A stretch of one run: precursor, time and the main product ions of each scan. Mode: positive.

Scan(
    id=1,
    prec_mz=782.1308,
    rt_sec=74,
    msms=[(144.0807,100),(145.0804,8),(161.1054,19),(622.0286,18)]
)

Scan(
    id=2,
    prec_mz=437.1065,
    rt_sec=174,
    msms=[(108.0417,10),(124.0865,23),(125.0881,7),(156.0109,31),(186.0334,30),(204.0437,42),(213.1151,12),(279.0910,100),(280.0965,15),(298.0638,26),(317.0379,36),(335.0486,80),(336.0514,16),(353.0579,69),(354.0593,16),(371.0692,90),(372.0744,8),(373.0695,6)]
)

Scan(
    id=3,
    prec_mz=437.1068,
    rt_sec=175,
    msms=[(108.0433,20),(124.0859,35),(156.0114,39),(157.0125,7),(186.0325,23),(204.0444,51),(279.0902,93),(280.0936,15),(298.0641,16),(307.0704,8),(317.0394,39),(335.0482,86),(336.0521,12),(337.0405,8),(353.0593,56),(371.0698,100),(372.0717,16),(373.0710,7)]
)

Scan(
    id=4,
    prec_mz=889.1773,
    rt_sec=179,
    msms=[(279.0911,12),(301.0715,23),(390.1141,5),(391.1193,12),(392.1148,6),(409.1263,12),(465.0851,7),(472.0825,6),(473.0923,6),(474.0981,6),(491.1068,9),(609.1111,5),(610.1035,5),(611.0938,100),(612.0964,34),(613.0962,20),(615.0927,5),(629.1094,7)]
)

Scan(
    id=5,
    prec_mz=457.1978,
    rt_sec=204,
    msms=[(147.0434,11),(201.0529,54),(202.0583,11),(256.0601,28),(257.0632,8),(265.0882,10),(291.0653,26),(296.1051,7),(297.1095,15),(309.1102,6),(323.0911,100),(324.0960,21),(325.0981,7),(394.1667,8),(422.1609,41),(423.1607,12),(439.1820,23),(440.1952,8)]
)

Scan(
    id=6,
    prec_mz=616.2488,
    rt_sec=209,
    msms=[(162.0548,54),(163.0562,8),(177.0543,100),(178.0592,12),(190.0466,18),(208.0618,8),(248.1276,10),(265.1531,49),(266.1552,8),(331.9561,13),(393.9750,15),(413.9763,8),(415.9674,8),(455.9913,8),(475.9919,9),(477.9915,21),(540.0047,47),(558.0167,23)]
)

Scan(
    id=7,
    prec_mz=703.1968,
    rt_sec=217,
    msms=[(127.0392,5),(162.0546,100),(163.0582,9),(190.0497,53),(191.0530,5),(208.0602,27),(209.0637,7),(298.0675,8),(316.0821,13),(334.0911,8),(335.0933,6),(352.1008,9),(391.1080,5),(622.0292,6),(644.0063,9)]
)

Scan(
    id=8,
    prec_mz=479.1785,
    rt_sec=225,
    msms=[(421.1743,5),(443.1572,6),(461.1695,17),(462.1619,5),(479.1791,100)]
)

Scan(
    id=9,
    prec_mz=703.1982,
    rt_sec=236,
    msms=[(162.0545,100),(163.0582,5),(190.0496,62),(191.0517,10),(208.0595,40),(209.0625,6),(262.0670,5),(270.0764,8),(280.0797,5),(298.0710,10),(316.0789,15),(334.0893,19),(352.1027,14),(353.1094,5),(644.0178,9),(703.1982,12)]
)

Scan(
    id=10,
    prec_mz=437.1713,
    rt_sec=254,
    msms=[(147.0412,7),(167.0636,5),(181.0498,35),(182.0494,6),(233.0791,9),(316.0591,5),(323.0922,7),(348.0826,5),(349.0601,10),(355.1248,5),(366.0911,10),(378.0992,100),(379.1029,23),(380.0982,6),(420.1427,37),(421.1469,12),(437.1690,9)]
)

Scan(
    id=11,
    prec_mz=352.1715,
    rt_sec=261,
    msms=[(117.0322,15),(145.0282,89),(146.0332,9),(149.0590,18),(160.0758,8),(177.0545,100),(178.0573,11),(307.0915,4),(325.1070,8)]
)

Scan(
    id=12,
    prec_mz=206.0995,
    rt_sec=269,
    msms=[(89.0391,25),(91.0548,35),(103.0547,6),(117.0328,33),(119.0487,83),(120.0540,10),(121.0639,5),(134.0357,24),(135.0435,7),(136.0514,14),(145.0277,31),(147.0436,100),(148.0470,7),(149.0581,29),(162.0316,8),(162.0541,5),(163.0388,4),(177.0550,23)]
)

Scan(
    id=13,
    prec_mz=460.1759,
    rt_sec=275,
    msms=[(117.0330,4),(145.0286,25),(177.0552,100),(178.0583,12),(240.0796,10),(248.1267,20),(287.1366,7),(324.0992,4),(328.1007,4),(337.1078,9),(446.1154,5),(448.1623,9),(460.1731,45)]
)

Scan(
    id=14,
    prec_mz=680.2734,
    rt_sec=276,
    msms=[(177.0551,5),(248.1267,4),(337.1100,4),(460.1755,100),(460.6772,60),(461.1782,17),(461.6800,5)]
)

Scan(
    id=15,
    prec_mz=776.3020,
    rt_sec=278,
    msms=[(109.0285,5),(145.0264,7),(146.0602,42),(147.0628,5),(174.0542,22),(177.0551,100),(178.0559,10),(192.0660,14),(207.0683,5),(248.1294,5),(265.1546,83),(266.1575,14),(291.1310,6),(441.2023,36),(442.2058,10),(463.1827,17),(600.2542,10)]
)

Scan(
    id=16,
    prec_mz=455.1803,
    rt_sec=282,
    msms=[(117.0341,4),(145.0271,31),(177.0543,100),(178.0587,8),(279.1692,11)]
)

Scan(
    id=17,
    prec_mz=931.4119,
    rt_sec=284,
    msms=[(177.0540,6),(207.0637,7),(316.0801,5),(463.1848,10),(477.1995,100),(478.2079,21)]
)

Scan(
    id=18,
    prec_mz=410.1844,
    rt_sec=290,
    msms=[(117.0314,8),(119.0487,32),(145.0264,14),(147.0428,100),(148.0481,15),(149.0595,6),(177.0536,53),(201.0561,10),(218.1203,5),(235.1414,6),(256.0656,5),(263.0689,6),(291.0650,7),(323.0880,22),(324.0959,8)]
)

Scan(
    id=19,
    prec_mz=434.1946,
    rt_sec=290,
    msms=[(117.0337,9),(119.0500,12),(133.0289,18),(134.0341,5),(145.0276,50),(147.0432,78),(148.0467,5),(149.0593,13),(175.0379,11),(177.0541,100),(178.0563,18),(233.0563,5),(291.1343,6),(293.0746,4),(323.0889,5),(325.1091,20),(326.1101,6),(351.0827,10)]
)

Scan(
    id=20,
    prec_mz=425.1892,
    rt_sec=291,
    msms=[(117.0326,15),(119.0493,19),(145.0278,53),(146.0319,6),(147.0438,100),(148.0477,10),(149.0582,13),(177.0542,96),(178.0571,12),(201.0550,13),(256.0585,7),(265.0862,5),(291.0650,15),(297.1099,5),(323.0911,65),(324.0936,13),(422.1600,14)]
)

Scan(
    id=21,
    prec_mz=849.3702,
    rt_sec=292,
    msms=[(147.0433,32),(177.0544,76),(178.0572,8),(323.0905,47),(324.0937,11),(411.1913,24),(412.1951,7),(422.1606,7),(437.1709,5),(439.1866,100),(440.1904,23),(557.2300,8),(585.2252,33),(586.2255,14),(587.2379,10),(615.2345,31),(616.2369,12),(849.3686,9)]
)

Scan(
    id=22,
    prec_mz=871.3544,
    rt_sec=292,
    msms=[(147.0435,1),(177.0538,3),(178.0567,1),(265.1534,1),(325.1108,1),(444.1676,1),(444.6645,1),(453.1697,1),(453.6636,1),(671.2725,1),(868.3406,2),(868.8575,3),(869.3444,3),(869.8444,1),(871.3538,100)]
)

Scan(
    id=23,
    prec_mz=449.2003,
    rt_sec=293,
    msms=[(117.0340,7),(133.0278,9),(145.0282,42),(149.0586,8),(150.0647,5),(175.0381,9),(177.0545,100),(178.0579,13),(325.1058,11),(351.0871,6)]
)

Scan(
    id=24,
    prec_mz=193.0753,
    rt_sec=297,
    msms=[(82.0667,14),(83.0622,8),(95.0607,100),(96.0680,70),(107.0479,13),(110.0609,9),(123.0785,76),(124.0833,10),(135.0430,13),(140.0565,11),(157.0780,14),(158.0719,9),(171.0928,10),(174.0428,8),(183.0805,23),(184.0863,14)]
)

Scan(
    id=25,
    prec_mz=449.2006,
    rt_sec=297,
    msms=[(117.0325,6),(133.0264,7),(145.0274,51),(146.0296,8),(149.0564,13),(175.0408,9),(177.0543,100),(178.0588,13),(291.1312,4),(325.1048,9)]
)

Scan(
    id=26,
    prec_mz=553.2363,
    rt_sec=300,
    msms=[(145.0271,26),(149.0620,5),(177.0541,100),(178.0587,14),(248.1277,4),(249.0752,9),(265.1501,5),(301.1057,39),(329.0996,7),(337.1778,8),(338.1844,4)]
)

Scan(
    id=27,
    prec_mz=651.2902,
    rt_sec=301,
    msms=[(145.0289,14),(147.0441,8),(177.0540,100),(178.0578,10),(193.0839,18),(194.0928,7),(279.0910,5)]
)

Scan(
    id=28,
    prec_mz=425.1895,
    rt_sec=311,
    msms=[(117.0324,11),(119.0483,16),(145.0276,52),(147.0435,99),(148.0473,12),(149.0587,11),(177.0539,100),(178.0575,5),(201.0553,7),(265.0828,9),(293.0809,11),(307.0983,18),(308.0715,12),(308.1013,6),(323.0904,6),(325.1080,40),(326.1151,5),(351.0862,22)]
)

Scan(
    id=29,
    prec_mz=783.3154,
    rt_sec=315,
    msms=[(145.0294,14),(147.0436,100),(148.0468,11),(175.0388,6),(177.0544,76),(178.0600,9),(209.0813,19),(213.0512,7),(235.1445,18),(263.1414,10),(323.0925,8),(335.0905,30),(356.1250,12),(367.1155,49),(368.1191,16),(409.1786,11),(411.1919,10),(623.2476,8)]
)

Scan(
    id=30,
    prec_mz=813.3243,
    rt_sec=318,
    msms=[(145.0278,9),(147.0434,71),(177.0545,100),(178.0586,12),(209.0806,11),(213.0533,12),(247.1205,6),(263.1390,5),(265.1537,7),(335.0917,29),(336.0954,7),(367.1169,39),(368.1224,10),(439.1858,5),(440.1911,6),(441.1996,6),(455.3478,7),(653.2473,6)]
)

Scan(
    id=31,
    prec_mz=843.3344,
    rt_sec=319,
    msms=[(145.0276,8),(177.0542,100),(178.0587,13),(209.0799,4),(213.0542,9),(247.1208,4),(263.1374,4),(335.0915,18),(336.0957,4),(353.1007,11),(367.1176,23),(368.1218,5)]
)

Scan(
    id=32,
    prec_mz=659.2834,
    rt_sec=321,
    msms=[(145.0272,21),(177.0543,100),(178.0568,14),(323.0880,9),(325.1071,10),(351.0863,7),(439.1888,9)]
)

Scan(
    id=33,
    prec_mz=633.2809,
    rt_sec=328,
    msms=[(145.0285,6),(147.0444,9),(167.0694,16),(177.0547,31),(181.0491,12),(183.0406,5),(187.0751,10),(193.0850,5),(194.0930,4),(215.0697,100),(216.0712,20),(319.0962,11),(337.1058,8),(341.1418,5),(351.1228,16),(369.1334,74),(370.1363,18)]
)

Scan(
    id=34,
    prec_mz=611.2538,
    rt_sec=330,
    msms=[(145.0283,11),(147.0437,100),(148.0446,6),(149.0585,5),(177.0548,58),(178.0575,7),(219.0672,7),(235.1433,12),(261.1222,4),(265.1550,7),(291.1336,5),(301.1052,5),(341.1002,5),(353.1043,11),(365.0959,5),(531.1559,5)]
)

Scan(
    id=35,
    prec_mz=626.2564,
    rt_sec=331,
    msms=[(145.0276,8),(147.0440,28),(177.0545,48),(178.0589,6),(265.1560,8),(291.1372,4),(353.1037,5),(365.0987,5),(541.0102,10),(622.0320,5),(623.0319,100),(624.0353,28)]
)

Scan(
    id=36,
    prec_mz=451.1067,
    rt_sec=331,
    msms=[(117.0349,10),(140.9859,12),(145.0277,53),(149.0582,7),(158.9960,14),(169.0494,7),(177.0086,7),(177.0546,100),(178.0580,10),(187.0272,6),(201.0040,6),(243.0190,8),(251.0231,9),(261.0276,9),(269.0334,10),(287.0437,17),(377.0539,7),(419.0632,7)]
)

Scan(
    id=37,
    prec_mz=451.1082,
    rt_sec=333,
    msms=[(117.0329,17),(140.9862,11),(145.0287,37),(149.0601,7),(158.9958,15),(169.0496,7),(177.0068,7),(177.0538,100),(178.0593,6),(187.0277,7),(201.0061,6),(243.0181,6),(251.0223,7),(261.0272,8),(269.0300,10),(287.0421,9),(293.0313,5),(437.0786,6)]
)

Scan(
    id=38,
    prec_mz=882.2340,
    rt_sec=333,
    msms=[(109.0281,7),(127.0380,7),(169.0479,14),(177.0542,100),(178.0577,7),(199.0359,6),(259.0562,5),(303.0827,5),(329.0830,6),(343.0786,57),(344.0834,9),(345.0967,14),(385.0887,12),(557.1656,10),(579.1481,22),(580.1493,6),(597.1577,16),(598.1727,4)]
)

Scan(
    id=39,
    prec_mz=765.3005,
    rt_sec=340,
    msms=[(147.0440,73),(148.0462,7),(177.0549,6),(303.0638,6),(335.0923,39),(336.0936,11),(367.1172,100),(368.1189,25)]
)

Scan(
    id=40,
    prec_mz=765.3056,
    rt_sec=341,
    msms=[(147.0440,85),(148.0492,14),(177.0542,18),(191.0708,5),(303.0681,11),(335.0937,55),(336.0930,8),(367.1185,100),(368.1195,31),(369.1167,6)]
)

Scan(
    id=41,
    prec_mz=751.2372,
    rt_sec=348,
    msms=[(147.0413,5),(148.0466,2),(167.0712,2),(177.0539,2),(187.0773,2),(383.1483,3),(384.1596,2),(385.1537,2),(751.2366,100)]
)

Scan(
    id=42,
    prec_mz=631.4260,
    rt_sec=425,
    msms=[(317.1779,45),(318.1804,7),(335.1899,100),(336.1924,19),(353.1992,47),(354.2048,7)]
)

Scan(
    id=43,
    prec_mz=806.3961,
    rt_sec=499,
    msms=[(146.9826,5),(184.0725,2),(244.1315,1),(263.1465,1),(384.1749,2),(603.5374,2),(625.5173,3),(626.5159,2),(645.3129,3),(646.3177,1),(749.5115,4),(750.5148,2),(806.4000,100)]
)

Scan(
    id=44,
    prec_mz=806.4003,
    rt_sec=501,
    msms=[(146.9823,18),(184.0743,7),(353.2622,3),(603.5377,11),(625.5140,17),(626.5234,5),(627.5227,3),(645.3203,3),(749.5085,18),(750.5119,8),(806.3992,100)]
)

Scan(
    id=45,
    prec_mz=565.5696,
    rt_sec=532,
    msms=[(281.2968,17),(282.2800,100),(283.2849,18),(299.3065,25),(300.3109,6),(309.3285,20),(310.3107,90),(311.3172,16),(327.3334,19),(328.3423,5),(565.5701,8)]
)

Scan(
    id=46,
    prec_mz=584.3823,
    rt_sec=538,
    msms=[(558.0197,10),(584.3857,100)]
)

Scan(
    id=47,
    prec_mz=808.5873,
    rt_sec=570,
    msms=[(146.9800,27),(184.0729,100),(185.0754,8),(603.5355,9),(625.5183,23),(626.5222,10),(749.5104,16),(750.5074,7),(808.5833,32)]
)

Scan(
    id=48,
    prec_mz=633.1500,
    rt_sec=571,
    msms=[(223.0650,8),(225.0614,8),(226.0454,4),(281.0463,3),(285.0081,9),(287.0062,5),(299.0623,7),(300.0604,4),(301.0600,8),(302.0552,3),(355.0719,9),(356.0698,9),(357.0685,18),(358.0692,4),(359.0312,4),(360.0357,4),(361.0305,4),(633.1506,100)]
)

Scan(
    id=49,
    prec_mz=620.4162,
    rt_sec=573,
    msms=[(289.9406,4),(331.9541,10),(351.9609,7),(393.9696,21),(395.9669,5),(413.9784,10),(415.9702,15),(455.9871,21),(457.9808,5),(475.9933,23),(477.9879,37),(540.0057,100),(541.0089,12),(558.0181,32),(559.0198,4),(620.4097,15)]
)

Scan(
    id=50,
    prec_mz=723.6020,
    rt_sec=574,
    msms=[(551.5004,1),(723.6017,100)]
)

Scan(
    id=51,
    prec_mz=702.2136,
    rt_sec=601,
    msms=[(149.0434,11),(184.0724,12),(223.0645,44),(225.0434,12),(281.0529,21),(285.0098,32),(299.0598,62),(341.0137,16),(355.0695,100),(356.0723,33),(357.0675,20),(359.0273,33),(360.0289,11),(371.1017,28),(372.1048,11),(373.0958,9),(429.0885,20),(430.0872,9)]
)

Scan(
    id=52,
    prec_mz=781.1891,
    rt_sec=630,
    msms=[(184.0732,100),(185.0792,5),(781.1873,28)]
)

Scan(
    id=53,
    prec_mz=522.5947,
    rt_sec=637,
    msms=[(190.9002,11),(522.5958,100)]
)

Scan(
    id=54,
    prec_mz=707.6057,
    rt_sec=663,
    msms=[(203.0463,1),(707.6054,100)]
)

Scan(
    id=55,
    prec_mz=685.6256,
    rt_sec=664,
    msms=[(105.0704,7),(355.3032,5),(384.3273,60),(385.3288,22),(386.3409,100),(387.3445,34),(401.3537,27),(402.3568,6),(403.3689,27),(404.3754,11),(667.6162,22),(668.6188,9)]
)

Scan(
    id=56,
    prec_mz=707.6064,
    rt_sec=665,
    msms=[(705.5919,7),(707.6072,100)]
)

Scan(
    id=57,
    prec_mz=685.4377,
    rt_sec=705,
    msms=[(685.4375,100)]
)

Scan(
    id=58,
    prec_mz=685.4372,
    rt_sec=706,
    msms=[(685.3109,1),(685.4370,100)]
)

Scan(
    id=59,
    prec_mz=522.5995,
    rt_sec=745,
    msms=[(381.3357,4),(522.5981,100)]
)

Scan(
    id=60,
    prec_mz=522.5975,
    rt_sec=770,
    msms=[(283.2631,4),(522.5978,100)]
)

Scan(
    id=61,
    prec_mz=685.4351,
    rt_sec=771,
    msms=[(683.4362,4),(685.4357,100)]
)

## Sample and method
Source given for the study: food metagenome
MS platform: maXis
Extract: ethanol-water (19:1)
Food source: plant
Method: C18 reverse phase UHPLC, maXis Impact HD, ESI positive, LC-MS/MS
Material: corn
Dataset: GFOP - Food - Italy - Italy plate1
